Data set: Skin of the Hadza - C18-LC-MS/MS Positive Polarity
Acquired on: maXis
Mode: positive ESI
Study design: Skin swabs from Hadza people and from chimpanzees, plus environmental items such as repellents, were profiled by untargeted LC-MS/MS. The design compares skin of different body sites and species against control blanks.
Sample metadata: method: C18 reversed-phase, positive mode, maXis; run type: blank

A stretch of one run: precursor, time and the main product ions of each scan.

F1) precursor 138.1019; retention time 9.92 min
138.1041 / 100
123.0754 / 30
122.0716 / 24
80.9470 / 13
119.9523 / 12

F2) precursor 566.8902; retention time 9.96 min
362.9300 / 100
340.3484 / 78
256.1488 / 68
564.2253 / 65
563.6727 / 63
226.9592 / 62
322.1873 / 59
194.0751 / 58
183.1165 / 57
509.2823 / 57
430.9135 / 55
543.6742 / 54
565.3118 / 54
439.1530 / 51
548.2314 / 51
268.1096 / 49
287.1618 / 49
480.2702 / 48
564.3499 / 48
178.9568 / 45
423.1362 / 45
158.9616 / 44

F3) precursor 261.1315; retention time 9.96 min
261.1324 / 100
244.0571 / 34
151.0694 / 28
232.1213 / 28
233.9332 / 28
177.1025 / 27
219.0317 / 27
180.9678 / 26
152.1024 / 22
204.1515 / 22
180.0143 / 21
161.0906 / 20
186.0391 / 19
205.1356 / 18
130.9528 / 17
220.9307 / 16
143.9536 / 15
199.1291 / 15
205.1071 / 13
187.1091 / 11
203.0735 / 9
245.1018 / 9

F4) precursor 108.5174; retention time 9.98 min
98.0127 / 100
92.0491 / 20
95.0276 / 19
89.0091 / 18
97.9748 / 18
86.9985 / 18
100.9590 / 16
88.0028 / 15
99.9725 / 15
91.9652 / 10

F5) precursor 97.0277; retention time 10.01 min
87.0021 / 100
95.0334 / 39
85.0054 / 26
86.0055 / 9
